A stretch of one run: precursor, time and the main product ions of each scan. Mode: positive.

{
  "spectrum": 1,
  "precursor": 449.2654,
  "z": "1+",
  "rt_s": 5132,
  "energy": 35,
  "peakList": [[169.0533,93],[245.3036,59],[263.1894,51],[337.3098,1000],[430.6665,105],[431.2665,367]]
}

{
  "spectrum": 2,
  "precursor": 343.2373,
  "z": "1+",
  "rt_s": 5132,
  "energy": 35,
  "peakList": [[172.0487,142],[186.0771,314],[200.1295,161],[205.0758,295],[243.1652,378],[244.1377,153],[245.1284,212],[284.2309,1000],[285.2564,236],[326.2831,308]]
}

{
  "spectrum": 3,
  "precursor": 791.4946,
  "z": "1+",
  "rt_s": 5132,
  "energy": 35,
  "peakList": [[275.0322,246],[300.0674,257],[548.4907,489],[559.1468,320],[563.7593,292],[591.3085,316],[627.4838,281],[746.7734,605],[755.5026,283],[773.6903,1000]]
}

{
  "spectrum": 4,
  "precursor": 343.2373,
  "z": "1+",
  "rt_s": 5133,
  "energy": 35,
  "peakList": [[186.0888,314],[200.1096,144],[205.0875,342],[233.1878,121],[243.1249,428],[245.2486,172],[272.2218,127],[284.2375,1000],[325.3700,142],[326.2809,284]]
}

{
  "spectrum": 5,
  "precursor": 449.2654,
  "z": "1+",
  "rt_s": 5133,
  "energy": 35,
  "peakList": [[168.9758,87],[245.2652,53],[263.2331,56],[337.3016,1000],[431.3101,368]]
}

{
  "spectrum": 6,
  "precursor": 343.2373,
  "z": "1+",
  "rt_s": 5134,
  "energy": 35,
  "peakList": [[172.0381,155],[186.0094,311],[200.1473,159],[205.0828,282],[243.1438,384],[244.1462,182],[245.1341,205],[284.1942,1000],[285.2305,303],[326.2727,283]]
}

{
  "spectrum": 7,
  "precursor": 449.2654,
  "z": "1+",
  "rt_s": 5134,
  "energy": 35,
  "peakList": [[283.2329,109],[300.2124,96],[338.3345,122],[339.2416,116],[353.2549,99],[381.3767,400],[395.3056,1000],[420.3053,115],[423.4700,172],[433.3478,555]]
}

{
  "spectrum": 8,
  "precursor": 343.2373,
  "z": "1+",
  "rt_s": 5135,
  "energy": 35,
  "peakList": [[172.1264,128],[186.0188,286],[200.1638,134],[205.0638,288],[243.1447,381],[245.1138,196],[272.3005,117],[284.2120,1000],[325.3317,158],[326.2716,263]]
}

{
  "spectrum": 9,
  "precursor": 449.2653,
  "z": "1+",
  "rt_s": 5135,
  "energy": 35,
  "peakList": [[168.9409,85],[245.2983,57],[337.3040,1000],[430.4543,38],[431.1972,369]]
}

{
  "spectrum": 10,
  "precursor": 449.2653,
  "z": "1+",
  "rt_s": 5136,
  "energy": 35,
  "peakList": [[283.1783,96],[338.3752,116],[339.3224,96],[380.4559,197],[381.3528,411],[395.2889,1000],[402.3759,119],[420.3542,115],[423.3503,126],[433.4568,534]]
}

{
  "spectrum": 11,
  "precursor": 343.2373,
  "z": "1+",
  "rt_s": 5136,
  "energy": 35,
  "peakList": [[186.1734,286],[200.1898,137],[205.0850,245],[243.2082,362],[244.1955,160],[245.1627,246],[272.2247,127],[284.2579,1000],[285.3337,208],[326.2871,288]]
}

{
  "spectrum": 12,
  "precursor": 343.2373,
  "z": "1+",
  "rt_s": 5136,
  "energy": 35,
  "peakList": [[186.0873,304],[200.1789,135],[205.1351,335],[243.1320,337],[244.1373,109],[245.1465,204],[272.2609,132],[284.2202,1000],[325.3121,126],[326.3762,298]]
}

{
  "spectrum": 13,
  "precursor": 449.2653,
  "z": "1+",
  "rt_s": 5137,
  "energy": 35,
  "peakList": [[169.0416,79],[245.2012,67],[263.2152,56],[337.2850,1000],[431.1396,424]]
}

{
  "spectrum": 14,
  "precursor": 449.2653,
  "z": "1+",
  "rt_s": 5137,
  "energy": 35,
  "peakList": [[338.3858,189],[353.2955,113],[380.3185,215],[381.3296,580],[394.7554,240],[395.4040,1000],[419.4127,113],[420.4550,183],[423.3809,200],[433.3667,732]]
}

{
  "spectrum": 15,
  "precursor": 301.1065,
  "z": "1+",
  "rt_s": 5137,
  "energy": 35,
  "peakList": [[233.0447,1000]]
}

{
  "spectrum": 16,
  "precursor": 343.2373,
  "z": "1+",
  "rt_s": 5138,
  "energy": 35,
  "peakList": [[172.1727,133],[186.1619,313],[200.0632,164],[205.1568,332],[243.1207,373],[245.1583,260],[272.1435,157],[284.2294,1000],[325.3665,179],[326.2938,300]]
}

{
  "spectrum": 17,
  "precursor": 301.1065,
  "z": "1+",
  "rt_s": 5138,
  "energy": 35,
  "peakList": [[233.0255,1000]]
}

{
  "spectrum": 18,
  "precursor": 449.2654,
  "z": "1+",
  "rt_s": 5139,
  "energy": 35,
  "peakList": [[169.0584,82],[245.1407,54],[263.3132,39],[337.3073,1000],[431.1367,417]]
}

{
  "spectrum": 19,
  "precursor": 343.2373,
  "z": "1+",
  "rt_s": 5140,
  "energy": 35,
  "peakList": [[171.9775,131],[186.0798,330],[200.1699,144],[205.1418,264],[243.1188,420],[245.1588,231],[272.2161,136],[284.2283,1000],[325.3313,165],[326.2826,287]]
}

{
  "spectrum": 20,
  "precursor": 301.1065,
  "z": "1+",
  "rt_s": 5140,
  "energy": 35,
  "peakList": [[233.0363,1000]]
}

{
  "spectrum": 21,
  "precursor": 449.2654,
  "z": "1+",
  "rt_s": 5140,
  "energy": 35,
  "peakList": [[168.9980,75],[245.2509,63],[263.2029,41],[337.3959,1000],[431.1496,413]]
}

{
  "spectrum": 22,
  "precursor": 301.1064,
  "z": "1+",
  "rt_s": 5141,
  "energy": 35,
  "peakList": [[233.0494,1000]]
}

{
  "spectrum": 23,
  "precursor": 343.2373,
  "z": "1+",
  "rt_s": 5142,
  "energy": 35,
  "peakList": [[172.0419,119],[186.0736,263],[205.1885,207],[243.1289,322],[244.1949,109],[245.1843,281],[272.2227,166],[284.2522,1000],[325.3237,137],[326.3229,293]]
}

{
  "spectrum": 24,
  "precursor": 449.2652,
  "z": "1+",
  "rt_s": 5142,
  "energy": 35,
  "peakList": [[169.0717,86],[263.2847,46],[337.3481,1000],[431.1323,451]]
}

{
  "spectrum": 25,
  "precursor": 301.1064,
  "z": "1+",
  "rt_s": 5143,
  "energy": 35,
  "peakList": [[232.9910,1000]]
}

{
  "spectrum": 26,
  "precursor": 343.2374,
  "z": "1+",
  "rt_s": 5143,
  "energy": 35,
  "peakList": [[172.0044,111],[186.0269,283],[200.0950,129],[205.1551,216],[243.1584,317],[245.2042,262],[272.2114,152],[284.2816,1000],[325.3183,160],[326.3079,258]]
}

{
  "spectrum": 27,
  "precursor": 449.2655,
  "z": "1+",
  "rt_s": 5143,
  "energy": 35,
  "peakList": [[169.0655,72],[337.3411,1000],[431.1494,451]]
}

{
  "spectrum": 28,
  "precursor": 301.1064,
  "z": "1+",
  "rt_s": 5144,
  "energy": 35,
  "peakList": [[233.0630,1000]]
}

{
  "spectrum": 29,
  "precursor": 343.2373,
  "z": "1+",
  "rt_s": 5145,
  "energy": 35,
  "peakList": [[186.1055,291],[200.1023,135],[205.1832,231],[243.1883,322],[244.1281,106],[245.1604,308],[272.3310,144],[284.2241,1000],[325.2816,165],[326.2977,268]]
}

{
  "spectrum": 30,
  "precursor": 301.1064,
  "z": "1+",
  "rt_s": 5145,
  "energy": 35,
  "peakList": [[233.0474,1000],[234.0499,165]]
}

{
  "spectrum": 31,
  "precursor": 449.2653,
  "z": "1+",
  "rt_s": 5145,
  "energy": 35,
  "peakList": [[169.0298,73],[245.2090,49],[263.3118,56],[337.2881,1000],[431.2333,366]]
}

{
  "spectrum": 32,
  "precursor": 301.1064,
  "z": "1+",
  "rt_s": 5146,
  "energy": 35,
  "peakList": [[233.0748,1000]]
}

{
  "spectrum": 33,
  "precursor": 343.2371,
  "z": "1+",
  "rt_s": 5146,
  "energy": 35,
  "peakList": [[185.9826,312],[200.1192,125],[205.0523,208],[243.1494,319],[244.2006,119],[245.1766,276],[272.2426,136],[284.2271,1000],[325.3271,175],[326.2921,259]]
}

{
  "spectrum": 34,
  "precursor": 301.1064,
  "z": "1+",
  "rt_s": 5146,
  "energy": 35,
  "peakList": [[233.0704,1000],[234.0650,135]]
}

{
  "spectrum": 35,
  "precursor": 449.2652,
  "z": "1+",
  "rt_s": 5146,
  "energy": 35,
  "peakList": [[169.0452,57],[245.2696,49],[263.2981,43],[337.3337,1000],[431.2205,354]]
}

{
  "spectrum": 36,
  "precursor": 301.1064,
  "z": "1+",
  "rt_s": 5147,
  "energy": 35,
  "peakList": [[233.0390,1000]]
}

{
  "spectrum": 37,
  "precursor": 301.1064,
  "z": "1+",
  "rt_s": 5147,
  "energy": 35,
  "peakList": [[233.0589,1000],[234.0708,237]]
}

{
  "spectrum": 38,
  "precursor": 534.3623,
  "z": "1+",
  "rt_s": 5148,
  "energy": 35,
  "peakList": [[337.3332,160],[355.0284,510],[402.2289,166],[433.4284,602],[434.4863,1000],[435.5054,117],[473.3331,226],[499.3612,979],[515.3573,221],[516.5814,757]]
}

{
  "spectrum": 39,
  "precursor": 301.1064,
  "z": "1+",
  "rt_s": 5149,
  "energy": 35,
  "peakList": [[233.0403,1000]]
}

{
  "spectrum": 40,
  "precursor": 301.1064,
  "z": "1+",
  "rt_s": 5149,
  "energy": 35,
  "peakList": [[233.0578,1000],[234.0663,207]]
}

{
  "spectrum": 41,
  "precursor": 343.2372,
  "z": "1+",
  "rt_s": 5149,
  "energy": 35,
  "peakList": [[172.1441,123],[185.9996,273],[200.1349,151],[205.0548,231],[243.1117,350],[245.2115,318],[272.1938,159],[284.2285,1000],[325.3337,177],[326.3521,269]]
}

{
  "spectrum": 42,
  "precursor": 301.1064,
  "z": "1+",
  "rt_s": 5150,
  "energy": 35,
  "peakList": [[233.0400,1000]]
}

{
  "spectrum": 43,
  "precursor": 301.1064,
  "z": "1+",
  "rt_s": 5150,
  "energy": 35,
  "peakList": [[233.0721,1000],[234.0259,149]]
}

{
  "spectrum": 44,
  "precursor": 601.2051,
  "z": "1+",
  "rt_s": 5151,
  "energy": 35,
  "peakList": [[233.0937,377],[300.9719,432],[395.1265,145],[407.0882,561],[439.2406,172],[450.8647,312],[471.3151,146],[555.2056,1000],[582.4933,293],[583.3482,463]]
}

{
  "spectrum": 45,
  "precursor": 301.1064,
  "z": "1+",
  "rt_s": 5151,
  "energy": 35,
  "peakList": [[233.0473,1000]]
}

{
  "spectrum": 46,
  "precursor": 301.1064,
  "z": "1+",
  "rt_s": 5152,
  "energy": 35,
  "peakList": [[233.0612,1000],[234.0563,224]]
}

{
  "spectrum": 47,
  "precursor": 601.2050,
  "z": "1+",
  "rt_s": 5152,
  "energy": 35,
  "peakList": [[232.9873,352],[301.0655,635],[395.3422,226],[407.1949,926],[450.3511,543],[451.1338,317],[541.5071,232],[555.2220,1000],[582.5642,638],[583.4752,662]]
}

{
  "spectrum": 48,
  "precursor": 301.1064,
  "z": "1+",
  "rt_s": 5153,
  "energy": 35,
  "peakList": [[233.0376,1000]]
}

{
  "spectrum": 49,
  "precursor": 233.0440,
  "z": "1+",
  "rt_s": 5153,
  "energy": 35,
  "peakList": [[172.9559,1000],[189.0690,39],[205.1189,148],[218.1076,806]]
}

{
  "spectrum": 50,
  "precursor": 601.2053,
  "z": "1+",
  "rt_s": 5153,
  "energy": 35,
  "peakList": [[233.0423,362],[301.0544,430],[311.2665,225],[407.1837,1000],[439.0800,290],[450.5468,431],[532.5333,316],[555.2118,839],[582.4951,675],[583.3990,841]]
}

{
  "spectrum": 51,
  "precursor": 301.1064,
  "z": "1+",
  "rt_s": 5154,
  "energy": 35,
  "peakList": [[233.0413,1000]]
}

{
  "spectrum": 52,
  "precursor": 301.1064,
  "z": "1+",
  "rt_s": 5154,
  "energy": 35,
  "peakList": [[233.0672,1000],[234.0452,126]]
}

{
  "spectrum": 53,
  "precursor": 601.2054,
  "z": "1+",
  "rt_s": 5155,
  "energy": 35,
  "peakList": [[233.1061,217],[301.1105,468],[407.1483,1000],[451.3150,217],[526.8912,207],[554.6892,182],[555.4112,414],[566.6287,202],[582.6585,543],[583.4524,565]]
}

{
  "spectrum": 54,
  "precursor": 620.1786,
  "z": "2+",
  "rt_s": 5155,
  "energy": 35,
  "peakList": [[368.0924,442],[402.0641,365],[436.0870,560],[470.0914,1000],[585.8021,84]]
}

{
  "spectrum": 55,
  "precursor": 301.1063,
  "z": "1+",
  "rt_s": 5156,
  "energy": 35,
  "peakList": [[233.0326,1000]]
}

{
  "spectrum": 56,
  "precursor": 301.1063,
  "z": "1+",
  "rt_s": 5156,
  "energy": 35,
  "peakList": [[233.0552,1000],[234.0676,259]]
}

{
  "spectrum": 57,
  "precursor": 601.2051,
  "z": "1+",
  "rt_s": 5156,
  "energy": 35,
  "peakList": [[233.1501,214],[301.0992,538],[407.1872,1000],[439.3375,372],[450.1050,323],[451.1323,233],[555.1391,636],[572.8892,191],[582.5977,546],[583.5480,356]]
}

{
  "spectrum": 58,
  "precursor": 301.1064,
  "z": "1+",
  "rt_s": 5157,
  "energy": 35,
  "peakList": [[233.0199,1000]]
}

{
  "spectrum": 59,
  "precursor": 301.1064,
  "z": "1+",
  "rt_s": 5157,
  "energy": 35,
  "peakList": [[233.0572,1000],[234.0574,187]]
}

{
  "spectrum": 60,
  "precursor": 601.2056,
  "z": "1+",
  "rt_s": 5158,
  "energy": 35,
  "peakList": [[233.0868,323],[301.1387,351],[407.1188,1000],[439.1602,612],[450.1093,415],[451.1366,311],[555.1475,561],[567.3876,175],[582.4067,379],[583.4714,569]]
}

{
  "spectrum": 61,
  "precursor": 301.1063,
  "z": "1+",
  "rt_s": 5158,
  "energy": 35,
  "peakList": [[233.0621,1000]]
}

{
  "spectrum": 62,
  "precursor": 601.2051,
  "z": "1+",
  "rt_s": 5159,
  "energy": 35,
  "peakList": [[233.1726,418],[301.1031,687],[407.2509,1000],[439.1013,525],[450.2676,262],[451.1418,508],[554.8710,426],[555.4849,182],[582.5554,406],[583.1722,340]]
}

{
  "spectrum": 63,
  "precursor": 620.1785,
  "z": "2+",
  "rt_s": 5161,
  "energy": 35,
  "peakList": [[368.1209,381],[402.0862,325],[436.0541,503],[470.0825,1000],[585.5092,30],[586.1570,53]]
}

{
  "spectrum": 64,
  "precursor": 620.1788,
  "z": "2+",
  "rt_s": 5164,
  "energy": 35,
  "peakList": [[368.1326,428],[402.0418,328],[436.0458,553],[470.0607,1000],[585.3814,33],[586.0906,55]]
}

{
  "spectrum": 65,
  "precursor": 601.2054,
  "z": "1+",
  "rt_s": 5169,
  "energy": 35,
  "peakList": [[232.9620,295],[300.9496,861],[407.1022,464],[439.1588,1000],[450.3283,425],[516.2083,367],[555.1396,535],[572.6010,301],[582.3978,646],[583.4396,787]]
}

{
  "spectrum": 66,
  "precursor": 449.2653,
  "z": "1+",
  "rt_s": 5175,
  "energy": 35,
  "peakList": [[168.9823,90],[245.2201,45],[263.1447,49],[302.3107,32],[337.3994,1000],[430.4704,64],[431.2011,441]]
}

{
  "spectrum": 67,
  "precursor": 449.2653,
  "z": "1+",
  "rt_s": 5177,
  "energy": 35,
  "peakList": [[169.0985,71],[245.1615,64],[263.1693,48],[337.3036,1000],[431.2729,400]]
}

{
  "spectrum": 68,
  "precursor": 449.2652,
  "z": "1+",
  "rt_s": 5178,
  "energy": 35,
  "peakList": [[169.0801,80],[245.2122,61],[263.2643,62],[337.3510,1000],[431.0831,518]]
}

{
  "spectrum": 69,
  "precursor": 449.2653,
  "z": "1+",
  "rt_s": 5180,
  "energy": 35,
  "peakList": [[169.0006,70],[245.2618,39],[263.2302,65],[302.2676,37],[337.3354,1000],[430.5204,99],[431.2515,341]]
}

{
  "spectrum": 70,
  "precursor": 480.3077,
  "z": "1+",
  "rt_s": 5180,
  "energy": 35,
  "peakList": [[288.3156,30],[337.3276,35],[339.3359,740],[419.1544,85],[434.4616,32],[462.2373,1000]]
}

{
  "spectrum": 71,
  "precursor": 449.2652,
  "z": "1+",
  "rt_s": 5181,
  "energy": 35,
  "peakList": [[169.0316,67],[245.2846,47],[302.3498,37],[337.3410,1000],[372.3837,56],[400.1988,38],[431.2500,436],[432.3565,31]]
}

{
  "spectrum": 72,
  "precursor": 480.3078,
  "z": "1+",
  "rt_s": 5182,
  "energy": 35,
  "peakList": [[339.3845,714],[419.2874,83],[434.2006,58],[447.3166,43],[452.3730,41],[462.2276,1000],[463.3904,38]]
}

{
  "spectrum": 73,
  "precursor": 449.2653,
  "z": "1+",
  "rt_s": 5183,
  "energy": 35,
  "peakList": [[169.0816,59],[245.2252,41],[263.2808,56],[316.3401,34],[337.3998,1000],[372.3905,49],[400.3486,38],[417.2404,43],[431.2909,396]]
}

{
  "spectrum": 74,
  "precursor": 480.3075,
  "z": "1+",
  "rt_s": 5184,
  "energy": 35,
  "peakList": [[288.1734,60],[337.3829,34],[419.1587,75],[434.3995,50],[462.2240,1000],[463.1073,51]]
}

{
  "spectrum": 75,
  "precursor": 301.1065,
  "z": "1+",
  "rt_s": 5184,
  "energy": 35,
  "peakList": [[233.0288,1000]]
}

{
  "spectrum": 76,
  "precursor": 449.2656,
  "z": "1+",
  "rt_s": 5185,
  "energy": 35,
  "peakList": [[169.1035,64],[245.1936,62],[302.3612,38],[337.3959,1000],[372.2769,72],[400.2655,51],[417.1848,65],[431.1060,456],[432.1389,54]]
}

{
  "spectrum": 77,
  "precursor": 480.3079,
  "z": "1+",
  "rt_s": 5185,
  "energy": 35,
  "peakList": [[265.1488,32],[288.1398,38],[339.3398,762],[419.2722,56],[434.2927,78],[436.3352,37],[446.7793,42],[447.4267,31],[462.2211,1000],[463.2087,48]]
}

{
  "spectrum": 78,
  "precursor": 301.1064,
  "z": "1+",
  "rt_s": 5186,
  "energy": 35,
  "peakList": [[233.0367,1000]]
}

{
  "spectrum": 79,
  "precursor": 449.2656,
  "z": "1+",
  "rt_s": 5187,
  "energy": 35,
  "peakList": [[169.0014,72],[245.2872,46],[263.2525,52],[302.2815,32],[337.4084,1000],[372.2734,151],[400.1123,91],[417.3271,61],[431.2961,356],[432.3734,40]]
}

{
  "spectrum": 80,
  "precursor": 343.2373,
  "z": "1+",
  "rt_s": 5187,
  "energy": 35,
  "peakList": [[172.1458,138],[186.1854,298],[200.1093,152],[205.0783,270],[243.1649,492],[245.1372,215],[272.2930,138],[284.3414,1000],[325.3163,432],[326.3876,320]]
}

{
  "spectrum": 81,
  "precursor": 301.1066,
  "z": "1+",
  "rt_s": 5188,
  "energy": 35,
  "peakList": [[233.0242,1000]]
}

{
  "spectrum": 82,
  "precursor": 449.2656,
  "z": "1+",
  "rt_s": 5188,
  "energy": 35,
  "peakList": [[169.0520,87],[263.3131,59],[288.1678,48],[320.3389,45],[337.3187,1000],[372.2406,264],[400.1854,112],[417.3233,103],[431.2587,424],[432.3920,57]]
}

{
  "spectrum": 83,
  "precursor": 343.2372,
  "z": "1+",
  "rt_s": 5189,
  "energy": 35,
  "peakList": [[172.0890,139],[186.0361,306],[200.0930,185],[205.1917,254],[243.1195,483],[245.2242,199],[284.1824,1000],[324.3134,167],[325.3241,450],[326.2465,314]]
}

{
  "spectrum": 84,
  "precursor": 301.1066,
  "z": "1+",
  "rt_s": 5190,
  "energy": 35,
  "peakList": [[233.0107,1000]]
}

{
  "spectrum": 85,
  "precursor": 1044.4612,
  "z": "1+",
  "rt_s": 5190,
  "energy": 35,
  "peakList": [[477.3939,97],[603.4006,470],[732.5173,181],[750.3749,365],[879.5322,227],[896.7089,98],[897.5243,456],[915.4644,172],[1025.4456,135],[1026.5415,1000]]
}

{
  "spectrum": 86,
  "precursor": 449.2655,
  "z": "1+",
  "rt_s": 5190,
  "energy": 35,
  "peakList": [[168.9910,91],[263.3214,64],[288.1267,60],[337.3105,1000],[372.3378,276],[400.2509,137],[417.3695,159],[430.4813,110],[431.2563,406],[432.3827,76]]
}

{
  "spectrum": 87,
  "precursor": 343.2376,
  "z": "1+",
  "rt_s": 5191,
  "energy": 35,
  "peakList": [[172.1382,135],[186.1602,261],[200.0943,151],[205.1119,265],[243.1423,430],[245.2369,222],[272.2499,130],[284.1948,1000],[325.3237,356],[326.3033,285]]
}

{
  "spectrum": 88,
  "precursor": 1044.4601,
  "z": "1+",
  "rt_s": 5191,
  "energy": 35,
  "peakList": [[603.3369,743],[621.4843,160],[732.5769,239],[750.4303,452],[879.5828,254],[896.6458,148],[897.5352,742],[915.4690,234],[1025.7339,386],[1026.5864,1000]]
}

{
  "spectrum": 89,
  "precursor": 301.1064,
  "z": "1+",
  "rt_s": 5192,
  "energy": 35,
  "peakList": [[233.0204,1000]]
}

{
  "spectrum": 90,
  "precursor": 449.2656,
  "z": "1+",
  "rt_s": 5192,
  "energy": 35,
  "peakList": [[168.0241,59],[169.0522,88],[263.2567,61],[337.3304,1000],[372.2355,382],[389.4014,57],[400.1888,166],[417.4179,151],[431.2637,370],[432.2862,85]]
}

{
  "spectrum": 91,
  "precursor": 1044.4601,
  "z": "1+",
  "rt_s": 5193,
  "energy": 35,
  "peakList": [[406.2262,149],[603.3778,571],[621.3490,221],[732.3649,184],[750.3505,554],[879.4458,295],[897.4106,659],[915.3613,304],[1026.4574,1000],[1027.5371,178]]
}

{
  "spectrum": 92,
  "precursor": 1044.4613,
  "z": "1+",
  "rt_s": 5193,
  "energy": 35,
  "peakList": [[603.3176,650],[621.2511,178],[732.5085,174],[750.2903,576],[879.5071,232],[896.5742,156],[897.4966,673],[915.4685,267],[1025.6470,301],[1026.5194,1000]]
}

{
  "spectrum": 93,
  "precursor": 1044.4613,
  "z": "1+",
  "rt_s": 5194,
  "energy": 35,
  "peakList": [[477.3948,114],[603.4032,481],[621.2903,144],[732.3590,188],[750.3732,482],[879.4855,280],[897.4735,543],[915.3297,229],[1026.5444,1000],[1027.5417,165]]
}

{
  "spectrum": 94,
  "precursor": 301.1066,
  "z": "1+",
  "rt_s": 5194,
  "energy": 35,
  "peakList": [[233.0361,1000]]
}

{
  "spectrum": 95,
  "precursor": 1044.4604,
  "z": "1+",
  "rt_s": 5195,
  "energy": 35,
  "peakList": [[603.3429,566],[621.2803,183],[732.3596,222],[750.3413,404],[879.5492,214],[897.0143,223],[897.6833,368],[915.5490,200],[1025.5684,254],[1026.6272,1000]]
}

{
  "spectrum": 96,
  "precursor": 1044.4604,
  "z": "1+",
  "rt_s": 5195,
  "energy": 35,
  "peakList": [[406.2687,113],[603.3494,477],[621.3422,144],[732.4316,170],[750.3982,459],[879.4408,195],[897.4568,581],[915.3683,255],[1026.4822,1000],[1027.5897,125]]
}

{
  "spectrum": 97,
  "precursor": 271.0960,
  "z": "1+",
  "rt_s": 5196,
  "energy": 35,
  "peakList": [[203.0251,1000]]
}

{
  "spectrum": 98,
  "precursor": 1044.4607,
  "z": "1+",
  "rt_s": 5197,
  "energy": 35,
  "peakList": [[603.3712,751],[621.3799,145],[732.5120,200],[750.3993,515],[879.6127,232],[896.6361,138],[897.6034,680],[915.4497,169],[1025.6827,397],[1026.5767,1000]]
}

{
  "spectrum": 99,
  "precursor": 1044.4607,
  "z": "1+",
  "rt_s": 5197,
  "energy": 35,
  "peakList": [[406.2285,106],[603.3795,504],[604.4023,100],[621.3614,150],[732.3992,193],[750.3815,429],[879.4502,213],[897.4750,541],[915.4348,219],[1026.5303,1000]]
}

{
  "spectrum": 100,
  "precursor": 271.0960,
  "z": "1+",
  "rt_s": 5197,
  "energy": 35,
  "peakList": [[202.9982,1000]]
}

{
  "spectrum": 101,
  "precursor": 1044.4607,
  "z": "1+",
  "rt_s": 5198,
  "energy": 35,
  "peakList": [[603.3995,229],[604.4229,326],[733.5070,104],[750.5060,162],[751.4226,321],[880.4752,177],[897.6848,103],[898.4917,455],[916.3561,230],[1027.5696,1000]]
}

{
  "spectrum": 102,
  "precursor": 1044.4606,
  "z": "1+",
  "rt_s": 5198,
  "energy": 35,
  "peakList": [[603.3641,624],[621.5814,113],[732.3351,231],[750.4127,472],[879.5314,266],[896.6682,150],[897.4683,610],[915.4706,196],[1025.5552,251],[1026.5635,1000]]
}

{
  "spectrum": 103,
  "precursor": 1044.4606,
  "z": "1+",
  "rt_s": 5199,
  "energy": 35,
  "peakList": [[406.2193,136],[603.3660,688],[621.3240,151],[732.4338,238],[750.3436,516],[879.5057,245],[897.4584,685],[915.4025,285],[1026.4875,1000],[1027.5532,205]]
}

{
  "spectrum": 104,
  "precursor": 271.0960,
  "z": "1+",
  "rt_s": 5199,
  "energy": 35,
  "peakList": [[203.0049,1000]]
}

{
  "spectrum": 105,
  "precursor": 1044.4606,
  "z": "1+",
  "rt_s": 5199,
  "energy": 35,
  "peakList": [[603.3536,225],[604.4145,351],[733.4949,105],[750.6070,199],[751.4027,289],[880.5046,204],[897.4260,122],[898.5162,478],[916.4302,213],[1027.5195,1000]]
}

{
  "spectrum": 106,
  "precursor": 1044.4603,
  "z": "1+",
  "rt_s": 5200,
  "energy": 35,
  "peakList": [[603.3872,606],[732.4398,192],[750.3856,477],[879.0182,156],[879.6537,235],[896.6350,173],[897.5212,610],[915.4666,292],[1025.6521,323],[1026.5334,1000]]
}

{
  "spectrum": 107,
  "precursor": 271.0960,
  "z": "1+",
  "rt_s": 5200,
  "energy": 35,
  "peakList": [[203.0268,1000]]
}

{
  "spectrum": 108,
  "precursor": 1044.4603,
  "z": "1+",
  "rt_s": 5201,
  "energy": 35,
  "peakList": [[406.2545,141],[603.3838,590],[621.3584,154],[732.4882,158],[750.3048,523],[879.4863,243],[897.4434,592],[915.3469,267],[1026.5304,1000],[1027.6172,220]]
}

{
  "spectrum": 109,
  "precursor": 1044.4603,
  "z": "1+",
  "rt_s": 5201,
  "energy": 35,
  "peakList": [[603.3978,243],[604.4055,299],[733.4595,117],[750.5446,155],[751.4256,270],[880.4916,224],[897.8912,198],[898.5670,365],[916.5029,179],[1027.5094,1000]]
}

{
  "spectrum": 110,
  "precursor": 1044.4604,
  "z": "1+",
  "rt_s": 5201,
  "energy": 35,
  "peakList": [[603.3328,592],[621.3500,158],[732.3885,166],[750.3480,560],[879.6360,262],[896.5433,161],[897.5525,533],[915.3789,223],[1025.6432,279],[1026.5190,1000]]
}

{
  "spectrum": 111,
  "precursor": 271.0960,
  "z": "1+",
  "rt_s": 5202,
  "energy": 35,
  "peakList": [[203.0205,1000]]
}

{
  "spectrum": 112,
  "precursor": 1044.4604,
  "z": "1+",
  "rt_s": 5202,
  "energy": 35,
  "peakList": [[406.3450,102],[603.3785,530],[621.3058,162],[732.4307,196],[750.3665,469],[879.4515,223],[897.4948,578],[915.3464,241],[1026.5295,1000],[1027.6143,157]]
}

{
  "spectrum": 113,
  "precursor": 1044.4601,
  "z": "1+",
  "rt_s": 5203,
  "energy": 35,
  "peakList": [[406.2784,150],[603.3565,590],[621.2754,154],[732.4540,193],[750.3826,364],[879.5593,273],[897.6378,424],[915.5066,167],[1025.5703,231],[1026.5179,1000]]
}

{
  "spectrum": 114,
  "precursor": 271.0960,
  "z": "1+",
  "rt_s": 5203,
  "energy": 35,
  "peakList": [[203.0463,1000]]
}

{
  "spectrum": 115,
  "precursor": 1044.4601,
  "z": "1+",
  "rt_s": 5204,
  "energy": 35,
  "peakList": [[406.3600,118],[603.3976,467],[621.3348,133],[732.5458,148],[750.3726,412],[879.4905,259],[897.4806,596],[915.3622,281],[1026.4985,1000],[1027.6101,134]]
}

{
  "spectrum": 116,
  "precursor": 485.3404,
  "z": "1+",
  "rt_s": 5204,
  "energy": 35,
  "peakList": [[341.3185,219],[343.3161,463],[357.2953,288],[359.3269,405],[373.3545,214],[386.3249,193],[387.2983,433],[401.3972,214],[457.4792,647],[467.4278,1000]]
}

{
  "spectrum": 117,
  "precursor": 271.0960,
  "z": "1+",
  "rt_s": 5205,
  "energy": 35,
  "peakList": [[203.0110,1000]]
}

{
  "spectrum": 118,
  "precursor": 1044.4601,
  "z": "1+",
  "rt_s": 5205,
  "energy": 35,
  "peakList": [[603.4189,416],[621.3550,160],[732.3257,215],[750.2950,435],[879.5925,290],[896.6536,133],[897.5245,570],[915.4865,226],[1025.6675,308],[1026.5421,1000]]
}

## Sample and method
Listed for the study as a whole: Petroselinum crispum, blank sample
Mass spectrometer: LTQ-FT (Thermo Fisher Scientific)
Sample: tissue: root; organism: Petroselinum crispum; treatment: cultivation shelf grown, 34S labeled; cultivar: Paramount
Project: LC-MS analysis of parsley
